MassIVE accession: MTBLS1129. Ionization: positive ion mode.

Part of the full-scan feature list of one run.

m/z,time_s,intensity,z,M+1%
247.167,468,3.2e3,-,-
220.026,468,2.9e3,-,-
210.127,468,7.1e3,-,-
284.910,468,4.3e3,-,-
384.306,468,2.6e3,-,-
753.560,468,2.8e3,-,-
510.356,468,2.5e3,-,-
604.443,468,2.4e3,-,-
281.212,468,2.2e3,-,-
552.403,469,5.9e3,-,-
584.470,469,5.0e3,1,32
331.262,469,1.1e4,-,-
256.266,469,2.9e3,-,-
369.209,469,2.4e3,-,-
375.229,469,1.7e4,-,-
391.340,469,3.8e3,-,-
389.181,469,2.3e3,-,-
385.259,470,4.2e3,2,53
415.213,470,3.4e3,-,-
721.404,470,3.3e3,-,-
447.253,470,2.4e3,-,-
376.274,470,1.6e4,2,47
425.275,470,8.9e3,1,33
481.207,470,7.2e3,1,21
362.237,470,6.8e3,-,-
100.957,470,6.4e3,-,-
540.448,470,5.4e3,1,33
248.245,470,4.9e3,-,-
368.285,470,3.8e3,-,-
554.418,470,3.7e3,2,59
743.560,470,3.7e3,-,-
218.641,470,3.6e3,2,30
321.210,470,3.1e3,-,-
545.398,470,2.8e3,-,-
198.629,470,2.8e3,-,-
534.390,470,2.6e3,-,-
207.131,470,2.3e3,-,-
463.232,470,2.3e3,-,-
822.464,470,2.2e3,1,62
458.242,470,4.6e3,1,24
735.571,470,4.1e3,-,-
541.174,470,3.1e3,-,-
765.542,471,2.9e3,-,-
578.415,471,4.9e3,1,17
496.417,471,4.2e3,1,27
112.018,471,2.5e3,-,-
701.498,471,3.0e3,-,-
741.453,471,2.8e3,-,-
351.225,472,1.7e4,1,18
289.254,472,5.6e3,-,-
419.212,472,4.4e3,-,-
366.187,472,4.3e3,-,-
501.377,472,3.7e3,1,49
329.231,472,2.5e3,-,-
723.494,472,2.4e3,-,-
345.211,472,7.9e3,1,21
803.527,472,3.3e3,-,-
766.564,472,3.0e3,-,-
367.180,472,2.5e3,-,-
457.350,472,5.5e3,1,33
573.438,472,3.9e3,1,38
744.593,472,2.7e3,-,-
452.393,472,2.3e3,-,-
355.069,473,9.7e3,1,37
142.988,473,7.3e3,-,-
91.505,473,1.4e4,-,-
371.101,473,1.1e4,1,33
538.481,473,3.9e3,1,31
248.059,473,3.5e3,-,-
803.540,473,2.8e3,1,37
506.487,473,2.5e3,-,-
271.154,473,2.4e3,-,-
165.989,473,1.0e4,-,-
69.994,473,3.4e3,-,-
438.505,473,2.7e3,-,-
369.297,473,2.6e3,-,-
315.189,473,2.4e3,-,-
98.962,474,1.8e4,1,8
99.513,474,1.2e4,-,-
91.009,474,2.9e3,-,-
92.504,474,2.3e3,-,-
439.339,474,8.8e3,1,27
100.511,475,5.1e3,-,-
460.269,475,3.9e3,-,-
744.580,475,2.7e3,-,-
803.526,475,2.6e3,-,-
603.531,475,3.8e3,1,41
752.545,476,7.6e3,1,43
111.020,476,5.4e3,-,-
167.987,476,4.0e3,-,-
165.112,476,3.6e3,-,-
271.158,476,2.2e3,-,-
551.349,476,4.1e3,1,39
220.026,476,3.6e3,-,-
622.442,476,2.9e3,-,-
429.336,476,2.7e3,-,-
140.996,477,1.7e4,-,-
384.311,477,3.6e3,-,-
328.319,477,3.3e3,-,-
137.107,477,2.3e3,-,-
217.104,478,9.7e3,-,-
604.437,478,3.3e3,1,47
365.133,478,2.3e3,-,-
258.130,478,2.8e3,-,-
143.959,478,1.1e4,-,-
229.139,478,7.6e3,-,-
145.954,478,4.4e3,-,-
220.026,478,3.9e3,-,-
428.335,479,1.1e4,-,-
472.364,479,9.3e3,1,35
354.288,479,5.8e3,-,-
516.346,479,1.3e4,1,27
365.139,479,2.5e3,1,38
186.981,479,8.8e3,-,-
229.142,479,7.7e3,-,-
245.099,479,2.6e3,-,-
258.133,479,2.6e3,-,-
648.466,479,2.2e3,-,-
536.406,480,5.7e3,-,-
538.341,480,8.1e3,-,-
190.107,480,2.8e3,-,-
332.333,480,1.3e4,-,-
280.095,480,8.8e3,-,-
310.310,480,7.0e3,-,-
316.932,480,5.0e3,-,-
100.112,480,3.2e3,-,-
132.054,480,3.1e3,-,-
382.315,480,3.0e3,-,-
236.073,481,5.6e3,-,-
559.384,481,2.6e3,-,-
734.568,481,1.1e4,-,-
391.194,481,8.7e3,1,26
520.375,481,8.2e3,1,30
199.188,481,7.9e3,-,-
746.600,481,5.0e3,1,39
445.229,481,4.9e3,-,-
371.225,481,4.6e3,-,-
542.360,481,3.5e3,-,-
513.216,481,3.1e3,-,-
723.500,481,2.6e3,-,-
623.535,481,2.3e3,-,-
772.615,481,2.3e3,1,45
439.210,481,2.3e3,-,-
530.209,481,2.3e3,-,-
194.153,481,1.6e4,-,-
196.314,481,4.5e3,-,-
562.417,481,3.0e3,-,-
518.356,481,2.8e3,-,-
796.607,481,2.5e3,-,-
282.277,482,2.9e3,-,-
400.304,482,4.4e3,-,-
321.313,482,3.4e3,1,21
591.377,482,2.7e3,-,-
166.107,482,5.7e3,-,-
496.376,482,4.3e3,-,-
360.323,482,3.8e3,-,-
406.534,482,3.5e3,-,-
422.301,483,9.2e3,1,22
603.533,483,3.2e3,1,44
112.018,483,2.5e3,-,-
733.440,483,3.2e3,-,-
667.556,483,2.8e3,1,53
230.141,483,3.2e3,-,-
329.270,483,2.7e3,2,41
538.423,484,1.5e4,1,28
744.578,484,3.1e3,-,-
327.199,484,2.4e3,-,-
274.273,484,2.2e3,-,-
239.149,484,2.1e3,-,-
271.154,484,2.7e3,-,-
641.131,485,2.9e3,1,49
220.023,485,3.9e3,-,-
564.436,486,4.9e3,1,30
104.107,486,4.9e3,-,-
722.510,486,3.6e3,-,-
586.420,486,1.2e4,1,32
538.341,486,1.1e4,-,-
765.515,486,1.1e4,-,-
582.368,486,9.0e3,-,-
794.599,486,7.5e3,-,-
728.572,486,7.3e3,-,-
354.193,486,7.1e3,-,-
824.552,486,6.7e3,1,28
713.497,486,6.4e3,1,45
893.557,486,3.4e3,1,53
558.388,486,3.3e3,-,-
727.367,486,3.1e3,1,47
356.188,486,2.7e3,-,-
797.450,486,2.4e3,-,-
697.793,486,1.3e4,-,-
701.490,486,9.0e3,-,-
867.538,486,8.9e3,1,40
638.449,486,8.9e3,-,-
449.141,486,7.5e3,-,-
372.292,486,7.2e3,1,22
517.127,486,6.4e3,1,23
659.375,486,5.5e3,1,36
226.952,486,4.6e3,-,-
799.547,486,3.1e3,-,-
451.138,486,2.7e3,-,-
741.552,486,2.6e3,-,-
811.476,486,2.5e3,-,-
797.583,486,2.5e3,-,-
301.211,486,2.4e3,-,-
509.284,486,2.4e3,-,-
399.214,486,2.3e3,-,-
897.540,486,2.2e3,-,-
236.073,486,5.8e3,-,-
158.965,486,5.0e3,-,-
895.570,486,2.2e3,-,-
220.026,487,4.3e3,-,-
466.532,487,4.2e3,1,38
258.130,487,2.6e3,-,-
826.562,487,2.6e3,-,-
540.534,487,1.8e4,1,34
553.311,487,3.0e3,1,34
597.340,487,2.8e3,1,38
685.388,488,2.6e3,-,-
248.055,488,3.4e3,-,-
270.279,488,2.4e3,-,-
271.158,488,2.4e3,-,-
678.503,489,8.4e3,-,-
339.288,489,7.1e3,1,21
342.245,489,3.9e3,-,-
844.521,489,2.4e3,-,-
656.463,489,2.3e3,-,-
834.597,489,1.7e4,-,-
697.793,489,1.4e4,-,-
818.601,489,9.5e3,1,41
774.538,489,7.6e3,1,26
776.522,489,7.4e3,-,-
878.579,489,5.9e3,1,42
739.570,489,5.8e3,-,-
337.104,489,4.6e3,1,22
744.487,489,4.5e3,-,-
463.203,489,4.4e3,1,22
711.406,489,4.3e3,1,42
475.156,489,4.0e3,-,-
764.525,489,3.8e3,-,-
682.570,489,3.6e3,-,-
421.233,489,3.6e3,-,-
568.566,489,3.5e3,1,37
750.514,489,3.4e3,-,-
639.453,489,3.2e3,-,-
751.525,489,3.1e3,-,-
887.511,489,2.9e3,-,-
543.143,489,2.7e3,-,-
516.383,489,2.4e3,-,-
265.253,490,1.7e4,-,-
339.182,490,1.4e4,1,17
794.500,490,1.3e4,1,45
833.647,490,1.2e4,-,-
798.541,490,1.2e4,-,-
846.520,490,1.2e4,1,34
796.583,490,1.1e4,1,32
752.796,490,1.1e4,-,-
778.815,490,1.0e4,-,-
740.558,490,1.0e4,1,37
870.518,490,9.9e3,1,36
876.566,490,8.0e3,1,41
184.072,490,7.7e3,-,-
327.227,490,7.7e3,1,24
626.396,490,6.4e3,-,-
896.539,490,5.5e3,-,-
630.444,490,5.4e3,-,-
693.444,490,5.3e3,1,49
791.532,490,4.9e3,-,-
792.586,490,4.6e3,-,-
790.543,490,4.4e3,-,-
770.500,490,4.4e3,-,-
719.458,490,4.4e3,1,41
743.463,490,4.3e3,-,-
837.494,490,4.3e3,1,45
745.482,490,3.9e3,-,-
826.537,490,3.8e3,-,-
457.401,490,3.7e3,-,-
441.298,490,3.4e3,-,-
802.822,490,3.1e3,-,-
723.813,490,3.1e3,-,-
283.261,490,3.0e3,-,-
679.507,490,3.0e3,1,28
602.450,490,2.8e3,-,-
631.456,490,2.8e3,-,-
557.219,490,2.7e3,-,-
667.430,490,2.6e3,-,-
258.133,490,2.4e3,-,-
749.519,490,2.4e3,-,-
681.554,490,2.4e3,-,-
438.198,490,2.3e3,-,-
365.136,490,2.3e3,-,-
643.256,490,2.3e3,-,-
563.427,490,2.3e3,-,-
301.076,490,1.0e4,1,17
872.534,490,7.1e3,1,32
641.364,490,2.4e3,-,-
822.530,490,2.3e3,-,-
666.471,490,2.3e3,-,-
598.483,490,2.2e3,-,-
158.154,491,3.3e3,-,-
863.509,491,4.2e3,-,-
554.459,491,2.3e3,-,-
554.466,491,2.7e3,-,-
292.114,491,2.3e3,-,-
236.073,492,5.9e3,-,-
365.301,492,3.9e3,-,-
612.438,492,2.2e3,-,-
383.205,493,1.1e4,-,-
590.454,493,2.2e3,1,32
864.512,493,2.2e3,-,-
681.576,494,5.4e3,1,47
351.288,494,2.5e3,-,-
651.567,494,6.0e3,1,38
220.026,495,4.5e3,-,-
496.380,495,2.7e3,-,-
171.149,495,2.7e3,-,-
327.199,495,2.4e3,-,-
677.576,495,2.2e3,-,-
354.283,495,7.2e3,-,-
271.151,495,2.4e3,-,-
229.139,496,8.6e3,-,-
735.571,496,2.8e3,-,-
341.305,496,3.7e3,-,-
719.626,497,9.7e3,1,44
399.250,497,3.2e3,-,-
229.142,497,8.5e3,-,-
889.525,497,5.4e3,-,-
578.416,497,2.5e3,-,-
271.154,497,2.5e3,-,-
622.442,497,2.3e3,-,-
764.550,497,2.8e3,-,-
512.502,498,2.9e3,1,39
890.530,498,2.7e3,-,-
336.327,498,7.7e3,1,25
516.388,498,4.7e3,-,-
768.555,498,4.6e3,1,32
460.269,498,3.1e3,-,-
560.418,499,3.5e3,-,-
239.149,499,2.1e3,-,-
494.566,499,9.1e3,1,37
340.230,499,1.8e4,1,18
322.223,499,3.1e3,1,22
195.157,499,2.3e3,-,-
322.217,500,2.9e3,1,24
790.532,500,2.9e3,-,-
604.438,500,2.3e3,-,-
428.335,500,8.8e3,1,26
384.311,500,3.3e3,-,-
204.124,501,2.2e3,-,-
790.541,501,2.8e3,-,-
271.158,501,2.3e3,-,-
372.293,501,6.2e3,1,23
833.586,502,8.7e3,-,-
568.565,502,3.0e3,1,36
229.139,502,9.0e3,-,-
280.095,502,4.6e3,-,-
164.118,502,2.8e3,-,-
610.576,503,5.3e3,1,44
429.340,503,2.2e3,-,-
341.306,503,1.1e4,1,20
248.055,503,3.8e3,-,-
312.092,503,4.1e3,1,21
831.559,503,3.5e3,-,-
353.143,503,2.5e3,-,-
844.521,503,2.3e3,-,-
425.215,504,8.6e3,-,-
633.148,504,8.2e3,1,51
355.068,504,3.1e3,1,37
749.530,504,2.6e3,-,-
913.528,504,3.4e3,-,-
371.103,504,2.9e3,1,37
724.537,505,2.4e3,-,-
271.154,505,2.4e3,-,-
229.142,506,9.6e3,-,-
748.525,506,5.5e3,-,-
585.271,506,8.6e3,1,36
607.251,506,6.6e3,1,35
584.262,506,5.9e3,-,-
820.609,507,4.9e3,1,43
406.264,508,6.4e3,-,-
560.411,508,2.8e3,-,-
774.548,508,2.5e3,-,-
812.561,508,2.3e3,-,-
776.583,508,9.7e3,1,40
867.546,508,2.2e3,-,-
245.099,508,2.7e3,-,-
217.104,508,1.0e4,-,-
437.193,509,2.9e3,-,-
737.514,509,6.3e3,1,43
139.096,509,2.3e3,-,-
243.941,509,2.3e3,-,-
567.378,509,1.7e4,1,27
162.102,509,4.1e3,-,-
163.098,509,4.0e3,-,-
415.332,509,3.0e3,-,-
693.491,510,1.1e4,1,36
191.129,510,2.3e3,-,-
190.107,510,3.2e3,-,-
209.202,510,1.8e4,-,-
332.333,510,1.0e4,-,-
167.994,510,4.8e3,-,-
